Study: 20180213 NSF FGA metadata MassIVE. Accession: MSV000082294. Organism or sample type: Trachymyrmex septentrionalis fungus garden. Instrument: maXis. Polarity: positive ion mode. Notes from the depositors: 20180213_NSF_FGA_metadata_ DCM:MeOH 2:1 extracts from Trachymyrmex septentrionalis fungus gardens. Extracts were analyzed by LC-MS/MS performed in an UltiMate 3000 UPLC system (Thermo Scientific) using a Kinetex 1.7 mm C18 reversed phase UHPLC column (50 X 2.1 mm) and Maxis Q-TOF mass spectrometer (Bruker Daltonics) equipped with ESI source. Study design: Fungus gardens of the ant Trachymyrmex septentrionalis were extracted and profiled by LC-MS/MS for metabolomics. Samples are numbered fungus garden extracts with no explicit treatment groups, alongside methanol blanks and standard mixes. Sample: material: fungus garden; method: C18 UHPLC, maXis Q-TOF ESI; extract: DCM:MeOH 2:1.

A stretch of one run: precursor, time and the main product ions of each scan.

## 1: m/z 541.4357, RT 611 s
120.9653:6 167.0371:6 167.9951:6 169.0419:9 175.0096:5 218.1061:7 248.2158:5 261.1229:18 262.1273:4 282.2876:4 288.1400:6 291.0452:8 400.9328:4 401.2786:95 402.2889:18 438.1750:5 457.8848:3 494.1059:8 498.3852:5 499.3878:3 501.3785:4 524.3332:6 533.7467:3 538.3577:5 538.4382:3 539.4838:5 541.4287:100

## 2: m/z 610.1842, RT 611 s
149.0447:22 167.0539:35 221.0849:36 222.0812:8 223.0738:7 225.0416:17 239.0925:34 240.0940:9 266.9979:21 281.0525:45 282.0573:6 285.0095:38 286.0125:9 299.0591:35 299.2721:7 300.0595:13 303.0231:8 310.3055:7 312.3142:7 326.9712:15 344.9728:9 355.0660:100 356.0708:22 357.0678:40 400.9776:26 415.0421:7 418.9996:22 489.0588:7

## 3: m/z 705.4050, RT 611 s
188.1074:3 190.1229:5 226.1196:3 245.1192:5 258.1488:4 277.1748:2 286.1451:19 287.1477:4 304.1527:8 319.2279:2 322.1651:14 323.1680:10 350.1590:6 434.2921:14 435.3002:3 462.2892:12 463.2870:3 464.2864:3 546.4349:3 575.4078:2 592.4163:3 619.3015:2 702.1809:2 702.5341:3 703.3684:2 703.5078:13 703.5644:3 705.4055:100

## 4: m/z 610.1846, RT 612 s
115.0838:12 123.1324:9 133.0126:9 133.0945:10 149.0035:15 167.0538:23 196.0333:10 208.0373:10 221.0843:22 221.1208:9 222.0875:12 239.1033:14 240.0964:25 267.0012:21 268.9716:17 270.1470:13 281.0508:34 282.0471:26 283.0313:11 285.0121:52 299.0659:13 300.0583:25 326.9448:13 355.0711:100 356.0724:46 357.0716:10 418.9951:33 420.0062:9

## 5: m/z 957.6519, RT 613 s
129.0688:3 199.1322:5 246.2035:3 305.2498:3 325.1403:3 347.1006:3 369.0071:3 369.3307:2 384.0011:3 394.3548:3 463.0067:2 594.9230:2 645.3274:3 645.3528:3 646.2216:3 651.4366:2 655.6064:4 696.0653:2 705.3954:2 716.4571:2 736.5052:2 826.4852:3 898.5591:3 899.1458:2 900.6734:2 921.6066:2 955.7880:2 957.6517:100

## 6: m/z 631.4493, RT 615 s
110.0718:10 115.9621:8 169.0336:6 173.0336:8 179.0032:6 191.0028:9 211.0902:7 220.9738:8 287.1976:6 315.1736:8 332.2871:8 332.3620:8 346.2822:5 361.1966:8 373.1834:5 449.2867:10 484.5706:8 499.8965:5 503.3218:10 563.4623:100 564.4769:40 565.4506:9 589.4254:25 591.4505:5 622.0344:22 622.1011:7 629.3868:8 629.4496:40

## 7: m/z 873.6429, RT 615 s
165.9276:4 170.9658:4 195.0687:4 244.1270:5 255.0582:5 266.9094:4 309.1457:6 359.2545:5 465.0563:6 564.4680:3 575.5132:5 585.2364:4 660.4542:4 676.9678:5 705.4107:4 707.4104:4 737.2585:4 740.4865:4 753.5885:4 805.5986:5 806.5317:6 816.5889:5 834.9528:3 844.8630:4 845.0349:9 870.5515:5 871.6004:3 873.6445:100

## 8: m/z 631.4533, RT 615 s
101.9468:8 115.9679:5 148.9583:7 152.1055:6 181.0476:6 184.9870:5 185.1612:7 191.0202:6 282.2798:6 287.2093:10 300.2584:5 348.2874:5 353.1719:5 363.1855:5 390.2655:8 396.1470:6 449.2785:8 504.3055:5 547.2449:5 563.4680:100 564.4613:24 589.4407:12 590.4573:10 600.4857:5 611.5259:5 622.0289:21 628.4233:5 629.4436:21

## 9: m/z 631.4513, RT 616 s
121.0618:6 135.1144:4 138.0922:4 159.0051:6 168.9974:4 201.0195:4 213.0793:5 223.0689:5 223.1447:4 223.8811:5 308.2933:4 347.1881:5 361.2747:5 391.1946:5 449.2910:7 461.3802:4 539.9673:4 563.4633:100 564.4598:32 565.4245:4 565.4651:5 589.4333:11 589.5353:4 623.0009:5 629.4485:15 629.5075:5 629.6371:4 631.4509:5

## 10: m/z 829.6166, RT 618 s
189.0673:10 241.0895:5 246.0992:5 263.1572:8 335.1438:7 341.2205:7 368.9873:6 409.0713:5 417.2454:8 433.1268:7 447.2276:7 480.2990:6 503.0594:5 531.3856:4 552.1682:5 586.4711:4 610.4403:7 625.3156:4 673.9040:5 752.4777:6 763.4961:6 767.5710:6 773.6239:7 787.8246:4 825.5454:4 827.4399:4 827.5869:16 829.6171:100

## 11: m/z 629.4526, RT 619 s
107.0411:3 156.1255:5 158.9599:4 225.0177:4 256.2590:4 287.0057:4 287.2008:3 307.1357:5 328.2279:4 345.2561:6 369.2911:6 373.2702:4 385.1771:3 406.1009:6 407.3019:5 418.3992:5 460.3976:4 495.3545:6 527.4608:5 542.8350:6 563.4423:3 563.4684:3 589.4307:9 590.4266:4 622.0258:3 626.4949:3 627.4677:3 629.4600:100

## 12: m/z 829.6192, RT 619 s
133.9695:79 170.9794:62 184.9740:62 217.0568:83 300.0582:63 409.1989:91 455.3203:51 470.1087:58 525.1878:39 539.6652:46 664.3998:55 668.4499:100 669.3997:40 740.3441:42 741.2238:39 741.4408:55 743.4836:48 762.5483:50 767.5521:43 768.5505:60 789.0298:46 807.8976:50 827.4496:55 827.5169:55 827.5577:49 827.5923:58 827.6428:70 828.0442:67

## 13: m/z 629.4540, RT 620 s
133.9716:3 142.1338:4 167.9942:3 176.0131:3 199.0304:3 216.0245:5 217.0867:2 243.1741:3 257.1873:3 287.1965:5 288.2122:3 295.1347:3 303.2350:3 315.2095:3 343.2310:2 373.1895:6 399.1802:2 445.1404:4 449.2730:4 462.4187:4 476.2587:5 561.3137:3 573.4724:2 589.4272:3 590.4355:2 620.4618:3 627.4628:2 629.4603:100

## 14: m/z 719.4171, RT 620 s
140.9711:8 164.1412:9 173.1323:10 207.1500:7 211.1498:9 219.1781:8 259.2395:15 268.9997:7 317.0512:8 396.9935:8 429.0253:7 447.2192:10 495.2671:29 496.2652:23 551.3254:58 579.8207:7 607.3933:62 608.0181:9 608.3921:24 635.9808:10 655.0460:7 659.5723:7 661.4933:10 663.4557:69 664.4528:25 676.9831:8 717.5723:8 719.4210:100

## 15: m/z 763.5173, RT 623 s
98.0778:10 101.0714:100 102.9798:6 109.1029:8 117.9587:4 184.0783:5 202.0269:5 295.1826:5 299.1953:4 299.2613:6 321.1010:5 341.3086:10 417.2205:7 483.2495:7 483.2908:16 496.2666:6 525.3246:5 552.3420:5 564.4501:4 660.3442:6 664.3274:9 681.2977:6 700.1293:9 720.4831:5 723.3771:6 725.3698:6 739.5357:8 761.5590:5

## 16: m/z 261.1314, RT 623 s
134.0709:10 167.0615:10 175.1250:6 189.9991:11 192.8694:8 226.8871:8 228.8980:9 233.9064:11 261.1300:100

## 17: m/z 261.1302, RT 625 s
125.0932:5 158.9809:13 162.0934:9 202.8643:11 210.8928:7 261.1315:100

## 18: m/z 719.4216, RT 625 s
184.0595:6 187.1569:5 194.9994:4 247.0997:4 248.0635:5 259.2366:4 269.0030:6 305.1388:5 353.8533:4 402.1955:5 439.2031:7 446.2493:5 475.2516:5 495.2641:16 495.3593:5 496.2778:6 547.4351:5 551.3253:18 594.9910:5 607.3826:14 623.3251:5 639.5073:6 652.4542:5 658.5924:5 663.4557:12 698.5101:5 717.4786:7 719.4182:100

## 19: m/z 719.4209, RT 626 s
177.1692:11 211.0365:11 236.9290:7 245.1110:9 300.2596:10 303.0907:12 351.2158:7 416.2949:9 439.2079:15 461.2100:20 495.2719:18 551.3260:29 551.4070:8 552.3361:15 555.4452:11 560.5234:9 574.9733:7 607.4030:14 608.4098:8 649.4910:8 653.3821:7 658.4349:11 663.4456:11 700.4569:7 715.5084:7 717.4861:11 717.5192:10 719.4241:100

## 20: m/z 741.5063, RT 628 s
145.1020:7 173.9490:5 195.0045:9 203.1744:5 234.9688:6 253.1711:7 269.1415:6 327.1875:5 375.1589:5 390.2912:6 423.1820:5 426.8328:6 431.3414:4 473.0454:9 489.3474:5 493.2525:4 493.4461:6 571.2936:6 620.3923:4 685.3935:5 698.4558:8 732.5063:4 739.1320:7 739.5010:12 739.5896:4 739.6548:5 739.6904:5 741.5062:100

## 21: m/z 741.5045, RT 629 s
248.9065:3 261.1705:4 272.0925:3 285.1361:4 286.0596:3 289.2037:4 363.0262:3 448.9054:3 528.6823:3 554.9698:4 601.5219:5 613.2490:4 621.3882:5 659.0225:4 659.5881:4 673.6289:3 681.2771:5 682.2924:5 685.4449:3 686.5684:5 697.4326:4 711.5443:4 738.1550:4 738.5292:5 738.5925:4 739.1732:5 739.5110:9 741.5078:100

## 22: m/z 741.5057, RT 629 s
105.0662:2 121.1034:3 129.9874:2 158.9804:3 167.9849:3 172.0323:3 173.0552:2 219.1783:2 240.2428:2 244.1037:3 250.1011:3 285.2225:2 315.1470:2 337.2762:3 406.1974:2 409.1901:3 461.1872:2 480.1567:3 516.9505:3 559.5316:2 593.3771:5 615.4020:3 668.3633:2 671.0342:3 698.4464:3 699.4495:3 739.4513:2 741.5060:100

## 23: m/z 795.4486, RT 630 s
105.0670:11 170.9651:8 199.1501:8 293.0738:5 317.1759:10 406.7085:6 437.2577:6 439.2288:9 467.1844:5 477.0883:8 484.9544:6 491.0452:6 513.3003:7 543.0364:7 555.2610:5 559.5329:7 608.3893:6 616.7944:5 663.3694:5 733.5300:6 735.5555:5 753.2756:5 755.5355:6 756.4835:16 773.3614:5 777.6680:6 793.4907:23 795.4478:100

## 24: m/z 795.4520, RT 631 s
137.1351:9 181.0929:8 240.9088:5 258.8432:9 332.3075:10 365.2004:6 377.3749:6 525.3657:5 578.5297:8 590.9800:7 599.4663:5 620.1431:7 631.4765:7 642.3489:7 672.4304:5 705.3010:6 720.2255:5 729.9162:4 736.3986:5 739.0516:6 757.4951:8 792.0404:11 792.4034:5 792.5468:6 792.6120:4 793.0444:5 793.5125:15 795.4518:100

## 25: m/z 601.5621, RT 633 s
163.0220:10 272.9305:10 287.1464:7 303.2115:9 304.1376:10 420.9885:5 423.1111:9 500.9314:10 505.4359:9 513.8939:8 517.9737:7 565.0771:15 598.5401:7 599.4290:18 599.4592:13 599.5338:37 599.6238:13 601.5610:100

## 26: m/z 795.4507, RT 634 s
174.0098:9 238.2261:6 247.1132:7 303.1209:10 429.2545:7 497.0095:7 497.2760:7 509.2213:11 538.9824:10 568.9896:6 577.4818:20 625.5318:7 650.4382:12 661.2985:8 664.4769:9 724.2118:14 733.5130:9 733.5740:8 734.5485:6 734.9577:6 754.9981:8 755.5090:18 791.6005:6 793.4326:9 793.4956:23 793.6390:7 793.6787:7 795.4528:100

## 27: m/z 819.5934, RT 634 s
153.0806:32 191.0224:19 233.9918:18 263.1403:37 274.2731:24 282.2171:17 283.0022:19 308.2852:29 363.2938:17 393.2904:19 474.4207:20 525.8178:23 536.1494:20 551.5259:24 560.3173:21 577.4170:16 583.1284:25 595.3649:22 661.4244:19 670.4027:17 671.4517:21 685.4391:41 686.4438:22 732.0058:22 733.4340:18 749.2697:30 786.5236:33 817.5952:100

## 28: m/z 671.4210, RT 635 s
117.0924:13 139.1308:6 185.0130:19 195.0039:13 284.2378:8 314.1344:8 419.3218:9 464.1137:5 492.1353:10 502.3069:6 526.9918:12 561.0975:12 571.0292:12 573.4933:7 576.5515:7 589.4832:9 589.9695:5 590.9670:11 603.4976:6 605.4862:6 607.0760:5 617.0840:13 668.5594:9 669.3835:8 669.5587:10 669.6788:6 671.4260:100

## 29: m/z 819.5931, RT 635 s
167.0529:6 167.9847:5 195.0159:8 335.2234:9 432.0063:9 525.3288:6 533.4908:7 537.4894:6 595.3620:8 639.0027:8 651.4217:8 669.3987:8 670.3986:7 671.4120:6 674.4543:6 706.4638:5 707.4492:10 707.4858:9 708.4464:5 709.4910:8 749.2690:9 754.9967:7 757.5782:7 775.4503:5 787.5094:8 817.5644:19 817.7223:6 819.5887:100

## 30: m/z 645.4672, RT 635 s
95.0859:13 97.1029:9 137.1347:18 147.1132:10 156.9847:7 167.0561:10 167.9929:12 174.1382:8 183.0990:8 187.0753:10 195.0810:13 208.0956:8 221.0978:9 222.1000:11 225.0978:11 236.0896:9 295.0589:11 317.1783:9 438.9423:10 444.9892:7 577.4801:100 577.6124:8 578.4797:43 579.2360:7 581.2708:9 583.6069:7 587.5638:10 601.5258:11

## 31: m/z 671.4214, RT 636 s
132.9941:12 224.0674:14 241.0227:12 275.0603:7 313.2004:12 334.2523:10 358.2676:16 386.2650:12 401.2052:12 463.2516:11 487.3913:15 495.9018:11 551.5037:12 552.5031:12 559.7821:5 584.5127:9 592.2369:6 605.4122:7 609.4847:13 629.4839:15 632.9900:9 653.0131:6 667.3353:14 668.5628:14 669.4313:35 669.5494:13 669.5950:9 671.4261:100

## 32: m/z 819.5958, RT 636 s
97.0295:22 106.9680:15 159.0491:13 167.0751:12 168.1053:14 281.2428:11 300.2621:14 415.3871:14 487.1676:15 497.2297:13 542.9238:10 560.5385:13 580.5277:10 653.2280:16 669.3950:12 670.4326:14 706.5319:21 707.4543:18 708.4226:17 708.4690:10 714.8608:16 755.5096:10 775.4515:21 815.5407:22 816.0259:10 817.0803:13 817.5748:27 819.5934:100

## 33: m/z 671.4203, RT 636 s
131.0815:10 158.9642:16 205.0950:11 225.0407:14 226.9525:14 253.0552:12 294.1232:11 392.0354:9 407.2602:9 486.2171:8 486.3617:8 501.2838:10 521.3130:8 533.4088:13 575.5065:12 586.4168:9 608.3818:10 611.3778:8 616.4977:8 626.5066:9 629.4865:12 640.9286:9 668.5769:14 669.4332:11 669.4989:8 669.5898:9 669.7952:15 671.4230:100

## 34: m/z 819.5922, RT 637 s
151.1503:14 175.1471:16 229.0039:13 239.1222:14 241.9749:11 284.2627:9 299.2563:15 348.9949:11 363.1663:10 424.2384:9 510.3514:8 548.2892:8 559.9929:8 579.5361:13 584.3391:9 605.2883:7 655.4812:8 670.4182:8 706.4804:13 707.4794:15 734.3983:7 753.4640:8 763.0368:8 774.4796:16 815.6046:8 816.0362:11 816.8823:14 819.5891:100

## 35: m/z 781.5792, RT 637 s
117.0656:8 184.0638:9 192.9938:7 201.0773:7 240.9491:8 262.0671:6 355.3205:6 386.0687:9 411.2438:6 483.2853:10 486.3401:9 496.3415:8 542.4187:6 578.4789:7 593.3692:10 605.4493:11 607.3231:7 643.5284:6 647.5742:6 685.5389:6 700.9529:9 733.5204:7 739.4720:7 765.5016:6 778.6810:7 779.0474:7 779.5551:15 781.5824:100

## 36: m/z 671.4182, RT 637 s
113.0776:25 121.9579:13 124.0737:21 171.1351:19 176.0680:15 180.1859:22 211.0626:17 219.0574:11 233.0363:17 281.0220:10 281.1078:15 287.2208:14 305.8654:18 379.1009:13 424.2211:10 517.4103:10 572.4131:15 576.4933:13 591.3828:27 602.4802:13 636.2346:14 667.7862:16 668.5713:17 669.3929:17 669.4903:13 669.5441:19 669.5812:12 671.4189:100

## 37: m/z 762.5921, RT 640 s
100.1045:17 133.9770:15 157.0968:14 306.1939:16 336.2178:20 353.1581:16 380.2075:17 381.2086:14 382.2253:12 446.3272:14 461.0347:12 466.2513:17 494.3633:12 526.9284:14 538.3319:13 592.3657:16 604.4844:14 606.4756:32 650.4653:27 651.4559:29 651.5423:17 692.5382:12 713.4670:14 727.5281:12 758.8501:21 759.5983:12 761.0685:14 762.5849:100

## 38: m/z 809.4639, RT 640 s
119.0690:21 163.1009:13 168.0495:17 171.1138:20 216.9226:11 240.0547:22 265.0580:14 303.2263:17 308.9903:10 333.9378:13 395.2754:13 456.9519:10 470.1278:14 555.1926:16 577.4769:21 583.2656:17 583.4525:11 584.0023:12 584.3253:10 671.4033:11 672.5034:12 739.3386:22 749.5323:15 749.5771:10 792.5168:11 806.8097:10 807.4576:27 809.4624:100

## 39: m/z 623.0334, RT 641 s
122.9924:10 185.9395:9 240.9751:14 268.9898:10 289.9404:14 290.9207:12 291.9465:14 328.1928:9 331.9525:14 351.9786:12 371.9638:8 390.9092:9 393.9690:45 413.9749:10 415.9727:25 455.9813:19 475.9958:14 477.9939:56 498.4616:8 540.0052:100 541.0213:18 543.5552:8 558.0157:39 559.5297:10 606.6984:8 620.3660:15 620.8952:8 623.0316:95

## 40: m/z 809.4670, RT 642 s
110.1004:3 117.0720:4 119.0852:4 137.0441:2 146.9817:6 157.1244:3 158.9672:3 162.1056:2 226.9580:4 230.9953:2 252.9846:2 254.9771:4 287.0567:2 577.4815:6 603.5411:5 625.5093:5 626.5131:3 671.4093:2 672.4125:2 710.3607:3 745.5240:2 745.5731:3 806.5372:4 806.6143:3 806.8032:3 807.4471:3 807.5370:3 809.4630:100

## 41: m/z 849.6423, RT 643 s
163.9837:6 226.9485:14 257.0597:8 297.0825:5 309.2904:10 375.1954:5 383.1387:5 386.1306:7 395.3260:6 416.2083:5 525.1600:5 533.0297:7 534.3854:6 567.1769:5 591.3630:6 601.4826:6 645.5180:5 683.4159:6 684.4500:5 739.4308:6 756.5102:8 784.4705:6 784.5850:6 789.4831:7 793.5036:5 822.0158:8 847.6662:11 849.6432:100

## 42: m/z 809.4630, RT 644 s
146.9830:4 182.1030:8 184.8848:5 205.0487:6 206.1029:6 330.9824:5 332.2875:7 373.2340:8 399.2036:9 445.2827:4 528.2824:5 567.0332:6 569.4087:4 579.4761:5 580.4874:4 600.4177:6 603.5081:4 613.5660:5 639.2404:5 639.3496:7 639.4950:7 675.6633:4 750.8471:9 768.6910:5 805.5060:7 806.3978:4 807.6420:8 809.4691:100

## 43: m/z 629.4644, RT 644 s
175.0149:17 211.0246:13 230.0540:20 248.0694:18 276.2128:12 281.0175:12 291.0911:13 294.0898:13 311.0749:19 349.1620:46 369.3068:18 376.0918:13 379.1118:14 425.0439:14 448.4091:15 464.3823:15 489.2736:19 489.3228:16 516.3183:12 559.5236:23 561.3069:12 573.3755:18 585.3604:12 587.4055:12 590.4084:17 626.4243:13 627.9337:14 629.4647:100

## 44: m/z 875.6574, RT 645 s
318.9938:2 350.2360:2 396.2213:3 469.0817:3 473.1591:3 643.2132:3 666.4942:3 692.0434:3 697.6143:3 699.0113:3 702.5463:3 708.2205:2 720.9230:4 736.1556:2 759.4339:2 779.5349:3 809.4569:2 810.6570:2 831.7465:2 834.9847:3 855.6656:2 872.1371:3 872.4091:3 872.5702:2 873.0637:5 873.1873:3 873.5671:2 875.6541:100

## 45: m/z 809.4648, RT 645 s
257.0538:6 369.1874:3 420.0330:5 421.1244:5 466.4101:5 503.0093:3 576.3445:4 588.4214:6 604.5327:3 611.3656:3 616.9594:3 633.0463:4 637.3788:4 639.4574:4 652.4501:4 659.2831:4 682.9615:3 723.0225:4 763.7042:5 772.5729:3 805.5101:4 805.6206:5 806.6209:9 806.6913:4 807.1072:3 807.3568:4 807.6508:4 809.4659:100

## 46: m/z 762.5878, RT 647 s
192.0042:6 198.9709:5 212.0581:7 250.1081:5 306.1358:9 319.2193:5 320.2682:5 321.1850:6 334.1244:10 335.1175:5 364.2110:6 482.2502:5 493.3328:8 494.2990:6 494.3416:8 494.3777:6 495.3259:7 502.3337:8 504.4114:5 538.3411:16 539.3375:12 606.4943:10 649.9881:5 650.4692:25 651.4724:11 760.5474:6 761.0095:6 762.5887:100

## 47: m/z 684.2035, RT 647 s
167.0539:32 207.0316:22 221.0866:48 222.0852:37 225.0385:17 239.0930:55 241.1034:15 245.2273:15 267.0020:42 281.0474:47 285.0131:42 286.0034:16 300.0657:31 341.0208:79 342.0201:21 344.0141:18 355.0688:68 356.0693:31 357.0717:50 359.0287:100 361.0305:22 400.9883:50 409.1693:14 429.0822:44 430.0940:18 608.3847:17 681.5540:14 684.1959:18

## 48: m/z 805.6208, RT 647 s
124.0859:8 205.0028:10 207.0200:9 226.9537:7 259.1294:6 296.8681:6 316.9576:8 365.0350:8 365.1762:9 365.2620:6 476.9507:7 498.2654:10 500.9601:8 557.4531:7 575.5122:6 582.4891:6 606.4734:12 651.0959:7 655.0291:9 684.3770:7 690.0475:11 770.5212:6 802.5677:8 802.6997:7 802.9140:15 803.2338:12 803.4924:9 805.6196:100

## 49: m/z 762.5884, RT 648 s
132.9879:8 175.1489:6 208.9549:7 220.1271:10 251.0081:6 263.1437:7 264.1120:7 290.0591:7 294.1347:7 306.1269:13 320.2032:7 353.1332:9 364.3202:7 404.7333:8 408.1980:6 494.3609:7 521.3218:7 538.3354:21 587.4437:7 606.4583:9 607.4952:6 630.4901:6 650.4594:38 651.4615:21 674.0320:6 719.5102:6 757.1198:6 762.5893:100

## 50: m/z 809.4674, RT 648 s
145.0995:2 146.9890:2 184.0062:1 184.9897:3 345.1372:2 400.2535:2 559.3072:2 567.1536:1 577.4680:1 665.3218:2 673.4398:1 673.4905:1 686.4396:1 695.5002:1 698.9420:2 703.0041:1 723.3636:2 725.3870:1 749.5126:1 779.3818:1 780.8673:2 792.9305:1 805.6185:8 805.9162:1 806.6163:6 807.5256:1 807.6253:4 809.4637:100

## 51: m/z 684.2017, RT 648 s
147.0683:12 149.0463:26 167.0615:19 207.0371:18 221.0850:27 225.0409:34 226.0426:15 239.0959:43 281.0524:14 285.0086:12 293.1591:10 299.0567:17 299.0755:16 303.9450:14 341.0146:36 342.0251:12 342.9905:14 355.0695:39 356.0742:30 359.0298:100 360.0343:22 361.0289:13 401.0182:11 418.9974:13 429.0945:25 430.0923:20 505.3412:10 681.5637:13
